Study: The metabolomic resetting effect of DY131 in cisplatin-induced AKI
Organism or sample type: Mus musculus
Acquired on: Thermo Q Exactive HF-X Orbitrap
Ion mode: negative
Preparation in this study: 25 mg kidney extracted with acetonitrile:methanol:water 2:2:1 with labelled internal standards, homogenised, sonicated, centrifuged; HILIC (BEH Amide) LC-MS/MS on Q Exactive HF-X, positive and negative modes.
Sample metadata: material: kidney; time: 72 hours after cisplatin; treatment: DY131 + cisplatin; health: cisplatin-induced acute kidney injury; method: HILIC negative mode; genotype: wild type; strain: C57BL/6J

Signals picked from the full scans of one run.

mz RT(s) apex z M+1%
283.067 24 1.5e6 - -
226.874 24 1.5e6 - -
228.871 24 1.5e6 - -
215.001 24 1.3e6 - -
187.006 25 1.1e8 1 8
172.990 25 4.4e7 1 7
293.178 25 5.7e6 - -
107.049 25 3.5e6 - -
93.033 25 1.9e6 - -
360.066 25 1.5e6 - -
465.303 26 1.6e8 1 31
265.148 26 5.0e6 1 10
463.289 26 3.4e6 - -
479.320 26 2.2e6 - -
477.304 26 1.9e6 - -
309.174 26 1.0e6 - -
239.997 26 4.2e5 - -
233.012 27 9.6e5 - -
126.904 27 6.7e5 - -
325.183 28 3.8e7 1 20
339.199 28 2.6e7 1 20
303.052 28 1.2e6 - -
212.001 29 1.4e8 1 8
311.168 29 3.1e7 1 19
297.152 29 1.2e7 1 17
135.970 29 2.2e6 - -
362.080 29 9.7e5 - -
79.956 29 7.0e5 - -
148.043 29 3.5e5 - -
80.964 29 2.7e5 - -
251.095 30 6.2e6 - -
112.985 30 6.8e5 - -
795.628 31 1.4e6 1 45
794.623 31 5.6e5 - -
703.552 31 5.5e5 - -
771.520 31 4.2e5 - -
279.995 31 3.1e5 - -
116.906 32 4.8e7 1 1
120.900 32 1.6e7 - -
160.896 32 1.8e6 - -
162.893 32 1.7e6 - -
574.449 32 1.3e6 - -
699.519 32 7.5e5 1 45
114.935 32 4.8e5 - -
725.534 32 3.2e5 - -
109.051 32 3.1e5 - -
723.519 32 3.0e5 - -
300.987 33 2.6e5 - -
119.975 35 7.3e6 - -
432.278 35 3.9e7 1 23
406.263 35 3.3e7 1 22
207.011 35 5.4e5 - -
451.088 35 3.6e5 - -
763.509 35 3.6e5 - -
434.236 36 3.8e7 1 26
153.981 36 3.8e6 - -
410.237 36 3.0e6 - -
224.930 36 2.3e6 - -
865.501 37 1.4e8 1 54
841.500 37 7.3e6 - -
388.251 37 5.2e6 - -
386.237 37 5.1e6 - -
839.486 37 5.1e6 - -
362.236 37 2.9e6 - -
843.515 37 2.7e6 - -
222.933 37 2.6e6 - -
360.222 37 2.1e6 - -
200.885 37 1.1e6 - -
226.927 37 8.9e5 - -
198.888 37 7.7e5 - -
202.882 37 5.7e5 - -
105.018 37 4.3e5 - -
178.924 37 2.6e5 - -
255.232 38 8.9e7 1 17
327.232 38 8.8e7 1 23
281.248 38 7.1e7 1 20
279.233 38 6.8e7 1 19
303.232 38 5.4e7 1 23
283.264 38 4.0e7 1 21
817.504 38 3.8e7 1 50
748.519 38 2.6e7 - -
819.516 38 2.4e7 1 44
773.531 38 1.3e7 1 52
769.500 38 1.1e7 1 50
771.515 38 1.0e7 1 50
776.496 38 9.3e6 - -
253.217 38 7.8e6 - -
301.217 38 7.3e6 - -
329.248 38 7.1e6 1 21
793.500 38 5.7e6 1 45
309.280 38 5.5e6 - -
746.507 38 4.2e6 - -
305.249 38 3.7e6 - -
249.007 38 3.3e6 - -
227.201 38 3.1e6 - -
331.263 38 2.7e6 - -
795.514 38 2.5e6 1 56
791.485 38 2.2e6 1 61
721.502 38 2.2e6 1 35
277.216 38 1.3e6 - -
